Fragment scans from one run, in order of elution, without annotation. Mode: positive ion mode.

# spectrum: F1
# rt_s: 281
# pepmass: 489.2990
489.3001 999
413.2627 203
470.2829 198
471.2892 198
412.2836 132
470.3541 72
452.3546 67
237.1685 64
449.3917 57
452.2574 56
209.1381 56
360.9359 51
410.6922 49
99.0373 47
431.2963 47
241.2111 46
267.1739 46
319.2478 45

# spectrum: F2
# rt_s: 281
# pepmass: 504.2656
504.2620 999
487.2645 266
386.6578 151
409.2098 133
452.3335 133
487.3479 133
158.0852 126
231.9931 117
459.2294 108
486.2550 103
191.1438 101
338.2601 99
488.2918 90
468.2398 85
174.2120 79
323.1906 79
343.0552 79
454.2675 77

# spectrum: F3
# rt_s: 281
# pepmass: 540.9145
352.9463 999
381.0344 460
354.9458 421
379.0339 237
353.9557 234
540.9139 191
380.0367 170
152.9979 137
504.2603 123
337.2446 111
210.0691 100
154.0031 89
538.9161 86
211.0758 77
281.1809 77
226.0640 71
355.9464 71
202.9680 70

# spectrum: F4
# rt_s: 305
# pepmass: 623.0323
623.0320 999
558.0212 455
540.0084 436
477.9898 338
524.2140 234
480.9976 203
414.9845 194
204.9781 191
509.1235 187
606.1933 178
337.2596 175
571.2828 175
185.2054 172
311.9442 169
342.0182 166
351.0839 166
541.0129 166
337.0077 163

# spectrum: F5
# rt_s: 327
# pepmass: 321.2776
209.1507 999
210.1522 161
294.0102 138
158.0278 107
139.0722 104
147.1159 101
161.0154 94
292.0706 91
303.2467 90
110.0491 88
159.1142 88
179.1049 86
209.0305 86
167.1232 83
133.1042 81
173.0962 80
179.9812 78
209.2116 78

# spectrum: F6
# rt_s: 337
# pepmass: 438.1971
438.1985 999
303.1183 303
120.0876 174
304.1128 108
229.0357 97
288.1434 85
291.2866 82
293.2133 70
136.0744 68
261.1587 68
246.9034 66
259.0941 65
435.1711 65
220.1736 64
302.9423 63
117.8372 62
341.2393 62
413.1846 62

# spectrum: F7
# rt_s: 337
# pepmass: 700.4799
184.0734 999
286.2743 543
268.2621 300
287.2782 240
437.1899 162
269.2716 97
288.2919 80
119.0854 46
290.1316 44
104.1135 42
255.1513 42
664.8879 41
355.1292 40
125.0041 40
135.0746 40
286.3478 38
304.9939 38
416.2124 37

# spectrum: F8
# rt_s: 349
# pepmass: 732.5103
316.3222 999
184.0746 942
318.3011 528
318.3250 266
183.8335 216
271.1131 200
437.1978 182
317.1122 180
284.2891 166
135.0051 157
317.3189 155
316.3799 143
300.2836 134
295.2723 132
504.2099 132
282.2851 130
553.0948 130
322.2334 125

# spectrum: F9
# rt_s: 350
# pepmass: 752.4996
437.1895 999
438.1912 203
316.3127 144
129.0488 131
718.4077 116
184.0804 114
430.8727 113
595.4587 113
438.2318 107
432.2685 104
441.1912 104
455.2041 102
733.4299 100
184.0626 98
304.1310 98
187.0764 94
473.0694 94
685.3491 94

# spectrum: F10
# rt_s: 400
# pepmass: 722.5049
184.0735 999
133.0852 721
291.2317 599
177.1111 514
185.0755 296
247.2049 261
666.4869 216
292.2337 178
165.0856 170
279.1649 165
235.1344 150
542.4932 150
221.1387 144
265.1687 130
89.0612 126
309.1918 108
317.2493 107
545.6134 106

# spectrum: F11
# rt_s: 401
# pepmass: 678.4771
133.0845 999
291.2310 805
184.0715 488
177.1117 407
247.2038 270
165.0880 201
273.2246 183
265.1599 180
335.2555 169
248.2059 157
283.1776 135
147.0804 123
175.0957 114
403.2319 110
185.0769 108
292.2314 108
191.1124 106
221.1339 105

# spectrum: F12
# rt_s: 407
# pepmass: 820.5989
184.0734 999
133.0857 151
177.1141 110
185.0777 99
818.6945 96
221.1375 95
257.2449 72
482.3231 66
526.2881 56
817.6698 54
117.0906 52
341.3003 51
265.1704 50
105.1200 49
161.1266 48
295.3141 45
483.3182 44
184.1031 43

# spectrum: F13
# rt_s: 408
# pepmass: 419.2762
419.2750 999
127.0382 138
184.0764 120
107.0916 103
408.4948 97
293.1365 96
125.0743 89
136.0605 88
149.0219 88
109.8720 83
226.8899 80
154.9470 75
171.0581 74
223.1329 74
144.0986 72
385.2173 69
285.1281 68
216.9762 63

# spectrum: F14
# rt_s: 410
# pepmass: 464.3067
464.3085 999
337.1553 446
171.0597 283
264.2675 239
164.9205 234
296.7157 215
257.2478 209
337.8948 206
261.1553 204
392.3755 187
399.1278 182
393.2918 168
155.0732 162
177.1126 162
127.0385 154
279.0718 154
294.9209 154
187.0847 151

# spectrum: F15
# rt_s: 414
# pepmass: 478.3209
478.3215 999
463.3344 162
307.1150 145
362.3764 145
209.1512 141
464.3279 141
163.1411 138
339.2701 136
256.1555 134
293.1791 134
284.8461 131
408.2174 131
164.9359 129
469.8717 126
468.1756 124
440.8368 122
179.0038 119
305.7579 119

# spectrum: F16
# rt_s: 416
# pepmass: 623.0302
323.2545 999
623.0262 164
321.2380 153
540.0238 137
189.0858 79
177.1551 66
270.9467 66
558.0104 62
322.2697 61
324.2602 61
477.9781 61
359.2089 61
319.2295 59
153.1609 58
186.0694 57
413.9689 56
325.2369 54
284.0919 52

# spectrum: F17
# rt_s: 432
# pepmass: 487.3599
487.3620 999
264.2729 163
331.2308 156
109.1025 135
293.0501 131
394.7917 131
219.1926 129
133.0929 127
124.9988 126
281.2080 120
433.1997 120
203.1411 118
343.1994 116
381.7803 116
164.9182 114
199.1352 114
149.0244 112
348.2517 112

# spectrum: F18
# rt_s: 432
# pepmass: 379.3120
379.3117 999
219.9378 118
184.0670 100
157.0749 91
109.9471 90
150.0331 90
360.1364 90
173.9683 88
258.0330 87
336.1837 85
124.9966 82
151.0599 82
368.9831 82
298.0872 79
122.0605 78
220.9205 76
225.1060 76
214.1746 75

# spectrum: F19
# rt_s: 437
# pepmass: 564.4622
564.4636 999
270.2781 844
321.2074 212
284.3284 194
272.2865 155
562.3953 146
264.1385 145
270.3135 139
425.4811 139
546.4568 134
51.9564 122
336.1252 113
366.1400 111
138.1273 106
248.1167 106
357.2487 102
159.1067 101
323.2088 99

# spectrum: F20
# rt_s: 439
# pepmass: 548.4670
270.2779 999
548.4653 540
219.1750 479
255.1703 196
271.2795 144
164.9232 142
305.1432 142
337.2157 142
274.2449 140
147.1208 137
406.3923 137
305.2277 133
308.2134 133
345.2718 130
170.0785 128
220.1813 128
490.9709 128
102.0891 126

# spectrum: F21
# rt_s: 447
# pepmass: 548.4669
270.2792 999
548.4664 949
219.1745 410
220.1723 209
271.2811 194
305.2139 104
272.2856 51
427.1385 49
259.1673 48
207.8164 46
218.1722 46
295.2314 46
292.9543 44
106.0859 44
176.9935 43
288.3069 42
298.3132 42
219.2275 41

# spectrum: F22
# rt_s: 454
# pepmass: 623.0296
623.0314 999
271.2285 724
184.0734 550
102.0588 449
265.0498 382
193.1911 365
135.1160 353
197.1865 348
240.2349 342
260.1922 337
271.2931 337
481.3936 337
221.2747 331
269.2246 331
415.9846 331
539.9992 331
353.9458 325
273.9548 314

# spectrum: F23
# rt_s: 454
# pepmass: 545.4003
270.2779 999
219.1721 413
545.3959 140
271.2785 99
220.1750 88
269.2833 79
305.2073 74
190.0515 73
165.0914 65
201.0665 65
197.0756 64
270.0670 62
248.9342 60
293.2366 59
305.2329 58
112.1294 57
203.0755 56
291.2352 54

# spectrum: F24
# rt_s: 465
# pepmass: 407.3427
407.3421 999
264.2728 646
184.0734 594
351.2545 178
325.2662 159
249.2164 155
371.3800 152
161.1337 143
175.1470 143
125.1318 141
397.2827 137
373.2402 134
389.3002 130
177.1097 125
349.2605 125
308.2162 123
368.3792 123
130.0601 121

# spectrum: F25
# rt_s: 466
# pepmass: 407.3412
407.3410 999
264.2637 141
184.0739 127
349.2107 82
124.0818 63
95.0875 57
141.0296 56
107.0864 54
177.1654 54
178.0873 54
138.1154 49
192.1509 49
378.9147 49
183.0850 48
361.2682 45
184.0977 44
180.0930 43
343.2024 43

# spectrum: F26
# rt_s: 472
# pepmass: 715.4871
577.5162 999
184.0732 639
575.4990 187
578.5228 173
339.2901 135
223.0288 104
269.1237 90
454.3100 87
574.3029 86
576.9787 82
576.5170 81
251.2417 80
306.1646 79
367.3197 79
262.0779 76
323.2871 76
533.4379 76
507.3126 75

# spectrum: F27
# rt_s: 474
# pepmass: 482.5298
482.5308 999
254.2810 395
464.5146 162
447.2915 147
258.2762 107
345.2789 101
130.0466 99
196.8470 94
144.0961 93
215.0479 89
427.2990 89
277.1788 87
183.1470 86
141.0627 85
214.7565 85
270.3164 85
465.5224 85
400.8212 80

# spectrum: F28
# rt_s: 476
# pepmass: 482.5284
482.5271 999
254.2827 247
282.3116 204
464.5289 170
372.2846 143
465.5205 139
258.2850 135
283.3312 131
394.4352 129
255.2904 127
259.2922 121
231.1247 116
300.1423 114
437.4953 114
375.3438 112
140.0681 108
212.2439 108
296.3353 104

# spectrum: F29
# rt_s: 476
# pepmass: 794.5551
184.0735 999
617.5104 160
606.5438 159
185.0770 140
495.3943 135
124.9629 117
737.5198 117
508.5439 111
472.4424 106
536.4577 106
164.0077 102
196.1251 102
355.2782 101
496.4082 101
636.4344 99
263.1249 92
277.2248 92
341.3003 91

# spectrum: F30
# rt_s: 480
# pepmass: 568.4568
298.3106 999
568.4573 666
299.3139 385
286.3141 222
297.1672 198
257.0981 139
177.1312 135
298.2037 127
241.1063 125
440.3529 125
196.0977 123
197.0850 121
323.1479 121
115.0744 119
189.0666 119
168.0676 117
410.0429 117
462.7208 117

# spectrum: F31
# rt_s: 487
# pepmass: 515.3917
515.3935 999
504.3665 70
313.3433 69
258.0997 65
340.2703 65
448.2969 65
176.0639 62
223.1743 62
377.2878 60
165.1069 59
271.3097 59
237.1138 56
508.0786 56
334.2399 54
347.2542 54
355.1738 54
271.9813 53
340.9710 52

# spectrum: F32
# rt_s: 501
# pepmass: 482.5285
482.5281 999
254.2830 317
464.5137 182
258.2777 142
226.2529 67
287.3121 55
155.0085 53
243.2904 43
230.2533 39
259.2787 38
324.3668 37
465.5284 36
325.3700 35
140.1431 34
286.3426 32
226.2886 31
232.9019 31
283.3250 31

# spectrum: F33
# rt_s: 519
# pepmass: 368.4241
368.4241 999
162.0951 110
95.0854 88
269.1528 84
141.1264 83
105.0708 82
173.1300 78
207.1292 76
121.1068 75
217.1106 75
255.1222 73
271.1916 71
319.1614 67
324.3249 65
260.9334 62
211.8763 61
264.2737 61
239.9191 60

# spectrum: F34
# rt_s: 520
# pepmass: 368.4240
368.4238 999
354.7269 101
303.0482 76
109.0958 69
161.1358 64
268.2528 62
124.0776 61
323.3540 61
91.0604 60
324.3484 57
184.0689 56
204.1159 51
322.1077 51
137.1333 48
147.1153 47
107.0788 44
143.9930 44
366.8044 44

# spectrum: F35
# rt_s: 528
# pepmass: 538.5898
538.5897 999
282.3138 157
520.5851 106
281.2101 96
288.2604 91
478.3185 89
480.5251 89
326.2454 86
397.3662 86
482.5122 85
535.3203 83
165.1269 82
314.3072 82
334.3406 78
133.0855 76
317.2744 76
144.0670 73
286.3113 73

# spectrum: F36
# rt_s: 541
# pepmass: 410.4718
410.4704 999
184.0698 284
264.2699 156
266.2750 128
185.0810 126
301.1425 120
338.2094 117
141.1314 111
152.9740 109
242.3055 109
121.1049 107
151.1576 100
185.1081 96
186.2104 96
81.0362 92
182.0969 92
408.3663 92
380.2398 90

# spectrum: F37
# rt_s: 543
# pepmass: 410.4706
410.4701 999
184.0734 201
264.2670 192
242.2871 144
165.1297 119
95.0914 113
159.1967 113
153.0720 100
95.0526 97
137.1313 95
370.6872 93
265.2699 90
329.7196 90
186.2184 87
109.0967 85
292.2911 85
124.9990 83
96.0883 80

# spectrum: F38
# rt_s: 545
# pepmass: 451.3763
451.3759 999
436.4821 568
282.3170 435
254.2640 360
198.2157 246
254.3010 242
286.3088 204
139.9858 201
449.2630 201
215.1118 197
234.0653 197
417.3625 193
258.2706 185
409.4548 185
225.1442 182
251.1154 178
301.0280 178
449.3070 178

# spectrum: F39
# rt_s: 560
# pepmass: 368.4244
368.4274 999
184.0757 164
230.0867 140
114.0913 136
324.3229 134
107.0875 130
120.0832 126
254.1393 116
142.0751 114
183.1390 114
157.1046 112
125.0009 110
105.0689 108
255.1512 104
99.0789 102
109.0962 102
163.1436 102
263.2378 99

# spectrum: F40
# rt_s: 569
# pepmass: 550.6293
550.6323 999
201.0925 96
132.1065 91
144.1704 85
425.9615 83
277.2986 80
271.3201 79
341.3059 79
286.2944 77
321.2040 77
488.4292 76
247.1880 75
285.2326 75
510.5470 75
151.1456 73
511.2524 73
386.8113 72
268.2976 68

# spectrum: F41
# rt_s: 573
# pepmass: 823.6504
184.0725 999
482.5250 225
823.6512 155
483.5312 152
263.2440 129
403.3763 125
153.1657 111
276.1672 109
305.2646 109
181.2019 103
341.1252 100
406.4242 100
286.2097 97
255.2273 92
164.0100 91
403.3484 91
407.2862 88
640.5730 88

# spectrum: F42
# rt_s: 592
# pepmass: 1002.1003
522.5952 999
523.6039 448
524.6021 212
482.5195 67
522.6973 60
111.0985 41
523.4585 39
213.1604 38
293.2065 37
525.6046 36
551.2413 34
218.9218 33
242.9216 32
653.4460 32
682.0444 32
196.0726 31
299.9432 30

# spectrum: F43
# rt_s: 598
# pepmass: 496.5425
494.5567 999
115.0400 157
135.0050 134
191.0612 128
493.4659 128
431.3800 126
354.3337 120
259.2900 116
270.2724 116
254.2846 112
273.1426 111
294.3178 111
435.2364 111
459.4034 111
469.4099 111
93.0708 107
338.3036 105
255.1380 103

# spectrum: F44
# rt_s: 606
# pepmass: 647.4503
647.4556 999
166.1003 294
645.5432 243
645.6017 233
644.5973 187
264.2696 162
262.2520 158
279.1955 140
250.2542 131
535.3257 119
433.3536 114
177.1211 111
506.5669 111
164.0874 109
261.1079 109
316.1620 107
630.4999 107
139.0378 100

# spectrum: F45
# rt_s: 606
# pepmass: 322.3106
322.3102 999
110.0631 84
111.0652 79
284.0959 74
250.2573 70
191.0648 67
97.0674 64
205.1807 64
320.1699 63
264.1244 60
119.0836 59
97.0505 58
97.0968 58
251.2299 56
237.1112 55
231.1499 54
135.0888 52
216.0028 51

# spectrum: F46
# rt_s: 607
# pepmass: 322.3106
322.3108 999
320.1680 112
114.0448 88
293.0741 84
137.0665 83
110.0622 79
124.0776 78
132.0585 72
237.1109 69
238.1251 69
285.0109 69
285.8001 69
230.1172 67
288.2146 67
112.0729 66
233.0602 66
282.1590 61
311.8151 59

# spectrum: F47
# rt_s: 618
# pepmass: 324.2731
324.2741 999
99.0120 157
99.0278 92
95.0840 81
199.0740 81
100.0113 79
112.0204 79
158.9567 79
205.0442 79
114.0365 77
113.0326 72
121.0724 70
209.0427 70
227.1001 70
322.3141 69
107.0878 66
322.2572 66
180.9511 61

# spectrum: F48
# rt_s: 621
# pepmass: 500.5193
500.5208 999
498.5301 154
256.2896 119
178.9722 115
157.0700 114
168.0447 98
229.1925 93
111.1196 91
127.1213 91
455.3327 91
275.1117 90
245.0830 87
385.1736 83
149.1338 82
101.0635 80
158.9690 80
189.1707 80
219.2075 79

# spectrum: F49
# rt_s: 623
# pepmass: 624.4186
495.2675 999
551.3304 800
607.3947 415
552.3364 357
622.0306 315
496.2773 230
609.3839 209
497.2781 130
439.2034 114
265.2743 111
608.4023 104
395.2784 100
253.2725 93
521.5945 84
179.1054 82
311.1910 80
340.3523 80
237.1541 78

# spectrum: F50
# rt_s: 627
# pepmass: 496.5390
494.5573 999
496.5394 556
254.2774 436
282.3139 216
347.2694 175
266.7426 156
168.1612 150
286.3012 145
167.1806 141
241.2736 137
268.2934 133
465.5336 130
266.2749 126
256.2928 120
392.3826 120
110.1043 116
179.1084 116
141.0873 113

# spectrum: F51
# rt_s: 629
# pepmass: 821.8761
536.5731 999
537.5823 358
263.2365 311
288.1957 211
184.0708 153
286.1800 150
538.5569 147
476.0435 122
523.6044 121
549.4677 116
184.1055 107
265.2825 107
506.4970 107
264.2402 105
741.6017 105
535.2977 104
536.0384 104
211.1274 99

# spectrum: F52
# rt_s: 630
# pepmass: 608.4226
608.4230 999
165.1179 229
95.0880 220
606.5701 204
349.1920 179
310.3295 172
510.5942 163
282.3200 156
318.3292 156
97.0577 154
321.1762 150
305.2554 143
289.1636 140
291.3148 136
469.3611 134
184.9816 131
373.3231 131
268.3066 129

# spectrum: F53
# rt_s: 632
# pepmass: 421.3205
421.3222 999
207.0894 147
146.9853 133
339.1603 128
403.3165 128
249.2576 111
121.1026 105
275.2530 99
101.0554 97
221.0474 95
257.0662 93
287.1454 93
94.0669 92
182.0838 92
124.0858 90
401.2951 90
373.2677 88
177.1735 86

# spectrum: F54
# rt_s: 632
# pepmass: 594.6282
264.2685 999
310.3154 277
252.2680 219
536.5761 210
327.3397 188
313.2741 165
558.5569 165
132.1058 152
282.2771 148
591.4919 148
149.0830 143
311.3043 141
283.2859 139
297.3506 139
435.2470 136
524.3066 136
120.9893 134
175.1164 134

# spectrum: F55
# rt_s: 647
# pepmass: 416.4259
416.4236 999
362.2025 162
109.1004 142
166.1636 140
117.0724 127
372.3467 125
134.0945 120
259.8400 120
271.2837 118
315.1935 118
339.0945 116
230.1441 114
361.2233 114
301.1803 109
355.1852 109
346.3401 107
371.2850 107
176.1168 105

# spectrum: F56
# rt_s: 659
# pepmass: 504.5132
504.5155 999
501.5141 251
124.0886 233
265.2087 152
238.1554 148
367.1712 136
490.5275 129
485.4411 127
485.4061 125
325.1484 120
419.3894 120
501.5514 120
103.0392 115
105.0689 113
121.0960 111
258.2786 111
502.5202 111
474.3981 106

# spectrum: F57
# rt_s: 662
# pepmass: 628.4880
560.4992 999
561.5037 444
562.5122 164
610.2040 99
328.2064 98
207.1527 97
133.0999 95
560.2579 92
333.2093 90
510.5379 90
123.1192 88
511.5607 88
359.2206 84
296.3501 80
141.1622 78
265.2641 74
522.5837 74
563.4807 74

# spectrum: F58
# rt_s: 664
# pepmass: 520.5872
264.3076 999
265.3113 293
282.3232 235
252.3088 138
283.3235 79
253.3070 70
263.3035 55
518.4001 54
111.1362 51
124.1057 48
125.1110 48
256.3136 48
520.5834 47
263.2229 46
437.1549 46
259.7448 46
121.1253 44
109.1210 44

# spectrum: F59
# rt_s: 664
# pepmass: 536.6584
264.3090 999
282.3212 183
265.3120 144
252.3059 115
536.6583 71
283.3262 38
282.3534 33

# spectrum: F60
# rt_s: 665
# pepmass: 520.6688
135.1530 999
99.0164 860
220.9321 805
518.6771 777
268.8511 736
109.1297 708
458.4510 694
518.7224 486
278.2914 472
265.2353 458
268.0368 430
517.6815 402
266.2302 347
265.3227 333
216.2228 278

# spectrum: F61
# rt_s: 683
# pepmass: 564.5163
564.5178 999
264.2677 222
522.5627 158
282.3070 140
561.5054 136
286.3087 135
527.4189 116
391.2532 108
562.5130 106
170.1513 101
194.1173 101
284.2899 101
333.1948 101
282.2808 98
180.1549 94
547.5446 94
166.0997 93
364.4005 93

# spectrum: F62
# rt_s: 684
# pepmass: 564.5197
564.5202 999
124.0894 192
523.5673 164
522.5608 142
384.8357 130
264.2700 119
562.3962 114
284.2899 112
223.0947 107
125.1034 104
506.5518 102
440.0536 99
423.4178 97
462.4182 97
286.3116 94
265.2755 90
271.2776 90
179.1213 87

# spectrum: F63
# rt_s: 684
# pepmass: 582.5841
582.5901 999
311.2938 708
520.5833 632
521.5945 441
544.5540 428
254.2761 291
282.3117 287
268.3005 271
298.3114 267
579.3510 261
158.0907 254
492.5543 227
268.2642 220
299.3117 220
124.0850 214
265.2728 214
133.0862 210
198.2165 207

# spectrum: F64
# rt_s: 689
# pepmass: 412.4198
412.4212 999
410.4879 261
158.1821 206
121.1208 139
301.2057 127
410.4971 111
130.1165 107
236.1744 106
119.1016 104
137.1502 102
95.0983 86
122.0879 83
118.8392 81
117.0904 79
189.0436 79
331.3863 79
255.2252 77
224.1452 76

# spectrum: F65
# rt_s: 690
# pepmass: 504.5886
504.5873 999
502.5997 152
97.0561 115
434.8212 112
95.1018 106
171.1659 95
300.9182 95
256.3033 94
427.3630 92
284.3386 91
396.1628 87
387.4667 84
249.1379 78
358.4075 77
367.2527 75
205.1567 74
205.1823 74
291.1976 74

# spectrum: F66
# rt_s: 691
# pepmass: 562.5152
562.5220 999
522.5598 627
149.0282 429
264.2791 361
284.2990 327
130.1009 315
560.4172 315
166.0966 251
167.0099 247
520.5804 243
124.0845 239
135.1182 239
222.2218 224
552.5196 224
270.3181 220
111.1171 216
345.3265 216
547.1827 213

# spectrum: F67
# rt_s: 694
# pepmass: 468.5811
272.3322 999
244.2943 716
296.3663 619
230.2855 566
255.3210 557
410.7135 539
241.3013 521
466.3430 495
274.1786 486
464.4647 451
466.4859 451
466.9614 451
225.1857 442
246.2642 442
199.2446 433
295.1884 416
422.4553 407
226.2875 398

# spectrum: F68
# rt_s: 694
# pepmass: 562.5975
562.5960 999
294.3215 360
523.6418 351
522.6340 324
560.5051 301
394.4290 297
238.1680 292
322.3512 283
522.6876 283
124.1069 279
264.2019 270
209.1408 261
255.2606 261
466.4676 261
471.5389 257
232.1596 252
282.3252 252
291.2330 252

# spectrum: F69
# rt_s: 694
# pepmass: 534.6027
264.3080 999
532.6237 985
286.3534 595
520.6545 507
282.3172 400
298.3149 383
284.3371 361
250.2892 266
404.6607 255
523.5696 241
269.2829 227
149.1499 220
209.1322 220
283.3214 216
337.3733 216
529.5636 209
193.1857 205
387.0456 205

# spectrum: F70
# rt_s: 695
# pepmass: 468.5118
466.5321 999
468.5128 592
240.2674 229
226.2562 219
212.2381 214
450.5073 187
254.2805 127
244.2574 124
268.2998 121
317.2819 100
424.3000 97
324.3573 94
287.1740 87
176.0611 86
242.2795 85
255.2838 85
436.5187 80
258.2780 75

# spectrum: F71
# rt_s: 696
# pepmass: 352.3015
352.3000 999
149.1162 158
119.0831 138
305.1703 127
350.1935 119
243.1349 110
201.1481 104
350.7144 104
109.1022 102
308.2895 102
293.1310 98
222.0855 96
336.1901 96
230.1375 94
154.1238 92
287.1516 92
236.0981 90
290.2115 90

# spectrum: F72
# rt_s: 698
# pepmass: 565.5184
506.5606 999
264.2627 974
282.2832 692
437.7958 692
297.2935 683
563.5812 683
300.2897 649
128.1429 598
294.1740 589
187.8851 555
121.0764 538
562.6689 538
220.2061 530
236.9026 512
254.2711 512
288.3123 512
494.5143 512
431.2780 504

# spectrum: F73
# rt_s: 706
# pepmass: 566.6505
566.6524 999
564.5933 359
264.3020 343
284.3315 238
311.3363 218
282.3218 210
149.0499 184
285.3502 169
385.3989 166
184.8865 164
175.0732 156
532.6011 156
224.9392 151
283.3501 149
255.3222 141
132.1166 138
268.3065 136
293.1748 131

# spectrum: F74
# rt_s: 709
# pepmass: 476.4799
205.1252 999
132.0966 740
226.1170 740
307.1451 727
148.1199 703
219.0238 690
431.3303 604
473.3404 604
461.3088 592
197.0778 543
427.3878 493
472.9642 493
252.9734 481
432.4325 481
431.3997 469
474.3399 444
417.3264 432
473.5480 419

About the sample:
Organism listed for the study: Pseudomonas aeruginosa group
Mass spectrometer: maXis
Health: cystic fibrosis
Material: sputum culture in artificial CF medium
Setting: pH 7
Project: WinCF pH Experiments
MassIVE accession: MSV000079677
